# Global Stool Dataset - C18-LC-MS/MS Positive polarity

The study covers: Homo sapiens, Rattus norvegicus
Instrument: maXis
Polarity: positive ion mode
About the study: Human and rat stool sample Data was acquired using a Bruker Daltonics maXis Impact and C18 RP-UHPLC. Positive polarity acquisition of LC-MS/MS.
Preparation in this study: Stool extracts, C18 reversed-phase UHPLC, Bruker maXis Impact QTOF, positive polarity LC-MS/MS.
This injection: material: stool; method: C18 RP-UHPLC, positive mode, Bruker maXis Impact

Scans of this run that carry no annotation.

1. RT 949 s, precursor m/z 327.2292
- (97.104 12)
- (115.961 14)
- (126.966 12)
- (158.963 17)
- (192.872 18)
- (194.873 14)
- (210.887 31)
- (215.888 34)
- (217.886 19)
- (220.867 24)
- (222.868 14)
- (228.895 20)
- (230.866 15)
- (233.900 35)
- (235.896 18)
- (243.883 23)
- (244.885 14)
- (245.881 15)
- (261.895 24)
- (263.886 11)
- (325.216 15)
- (327.229 100)

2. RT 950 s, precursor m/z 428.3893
- (109.102 7)
- (158.975 6)
- (162.970 7)
- (167.017 6)
- (167.037 6)
- (181.051 6)
- (189.002 8)
- (193.010 6)
- (216.059 7)
- (218.036 6)
- (243.053 7)
- (269.072 6)
- (286.187 7)
- (300.240 6)
- (340.703 6)
- (365.980 6)
- (366.162 6)
- (381.139 7)
- (384.261 6)
- (413.353 6)
- (426.838 7)
- (428.389 100)

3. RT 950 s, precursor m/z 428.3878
- (152.995 8)
- (158.964 9)
- (183.084 8)
- (187.026 8)
- (194.092 9)
- (195.076 8)
- (199.010 9)
- (200.012 9)
- (201.020 8)
- (217.010 9)
- (224.919 9)
- (226.960 13)
- (242.248 9)
- (259.131 8)
- (295.188 9)
- (296.063 8)
- (321.328 11)
- (344.770 11)
- (348.122 10)
- (359.077 9)
- (366.037 8)
- (428.388 100)

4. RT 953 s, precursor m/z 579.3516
- (171.121 13)
- (182.885 15)
- (196.055 13)
- (219.892 21)
- (247.067 18)
- (267.126 15)
- (269.073 14)
- (313.210 20)
- (315.169 17)
- (318.165 16)
- (327.232 22)
- (329.226 15)
- (371.159 14)
- (373.226 28)
- (379.175 15)
- (414.191 14)
- (439.202 16)
- (442.223 19)
- (446.917 16)
- (463.944 15)
- (511.178 14)
- (579.355 100)

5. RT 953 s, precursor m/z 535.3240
- (126.027 10)
- (156.037 10)
- (183.065 12)
- (229.055 14)
- (255.051 10)
- (298.174 10)
- (333.144 12)
- (335.805 19)
- (347.210 11)
- (352.258 11)
- (363.788 18)
- (365.216 10)
- (381.801 13)
- (391.087 11)
- (392.063 10)
- (395.072 10)
- (400.241 11)
- (435.096 12)
- (450.315 14)
- (489.284 12)
- (533.313 11)
- (535.328 100)

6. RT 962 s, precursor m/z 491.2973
- (161.136 10)
- (217.200 11)
- (218.077 21)
- (240.950 8)
- (243.112 11)
- (248.055 9)
- (252.874 10)
- (255.055 9)
- (273.088 8)
- (302.836 12)
- (309.811 8)
- (318.799 9)
- (323.045 9)
- (327.224 8)
- (336.805 9)
- (352.161 10)
- (371.151 13)
- (396.658 9)
- (406.801 8)
- (488.352 10)
- (489.308 15)
- (491.297 100)

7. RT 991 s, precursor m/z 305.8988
- (128.871 19)
- (142.983 21)
- (143.858 23)
- (144.865 19)
- (160.968 24)
- (162.874 20)
- (172.861 100)
- (173.867 19)
- (179.883 18)
- (186.877 19)
- (190.873 43)
- (191.877 20)
- (200.863 18)
- (201.861 22)
- (202.870 28)
- (204.869 26)
- (208.882 54)
- (209.897 23)
- (218.866 22)
- (226.891 31)
- (236.876 19)
- (253.881 18)

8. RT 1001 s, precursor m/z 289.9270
- (113.965 32)
- (115.960 100)
- (116.955 15)
- (133.972 18)
- (154.974 13)
- (156.888 39)
- (172.862 25)
- (174.900 21)
- (180.886 14)
- (190.873 66)
- (192.908 16)
- (195.873 16)
- (198.898 17)
- (200.867 14)
- (201.865 13)
- (208.880 28)
- (209.879 13)
- (226.889 24)
- (227.894 14)
- (230.888 13)
- (237.911 26)
- (248.902 17)

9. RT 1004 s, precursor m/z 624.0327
- (475.993 3)
- (477.988 6)
- (540.005 13)
- (558.016 5)
- (622.029 100)
- (624.032 4)

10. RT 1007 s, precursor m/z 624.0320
- (477.989 6)
- (540.005 13)
- (558.014 4)
- (622.029 100)

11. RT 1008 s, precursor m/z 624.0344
- (393.970 3)
- (475.992 3)
- (477.989 5)
- (540.005 14)
- (558.016 4)
- (622.030 100)

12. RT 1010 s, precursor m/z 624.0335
- (393.971 3)
- (475.993 3)
- (477.989 6)
- (540.005 16)
- (558.015 5)
- (622.030 100)

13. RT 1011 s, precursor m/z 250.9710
- (65.889 9)
- (84.967 10)
- (98.961 11)
- (98.989 8)
- (100.000 10)
- (113.960 21)
- (113.986 10)
- (115.960 100)
- (116.960 16)
- (117.998 11)
- (133.972 30)
- (148.921 9)
- (160.906 9)
- (162.947 9)
- (165.921 8)
- (170.933 12)
- (170.959 9)
- (176.097 8)
- (178.946 12)
- (182.917 9)
- (234.115 9)
- (239.123 11)

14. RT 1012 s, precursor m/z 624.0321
- (393.969 4)
- (475.993 3)
- (477.987 5)
- (540.005 13)
- (558.014 5)
- (622.029 100)
- (624.033 4)

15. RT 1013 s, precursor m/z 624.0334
- (393.968 4)
- (413.976 3)
- (475.995 3)
- (477.989 6)
- (540.005 14)
- (558.016 5)
- (622.029 100)

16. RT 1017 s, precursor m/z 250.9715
- (96.935 6)
- (98.986 10)
- (100.991 13)
- (115.959 100)
- (116.963 9)
- (124.993 7)
- (128.949 6)
- (133.969 16)
- (152.867 6)
- (152.970 7)
- (156.901 9)
- (159.924 7)
- (161.870 6)
- (169.997 7)
- (174.959 6)
- (184.930 8)
- (187.935 6)
- (195.973 6)
- (216.079 9)
- (227.088 7)
- (227.949 7)
- (230.120 6)

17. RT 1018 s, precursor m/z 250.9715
- (81.934 7)
- (97.965 7)
- (97.994 10)
- (101.994 8)
- (113.963 21)
- (115.056 9)
- (115.959 100)
- (117.959 10)
- (126.084 12)
- (133.968 19)
- (146.992 7)
- (149.166 8)
- (156.987 9)
- (170.961 8)
- (188.964 7)
- (190.922 9)
- (193.975 7)
- (199.916 7)
- (201.917 7)
- (203.936 8)
- (237.990 7)
- (245.108 7)
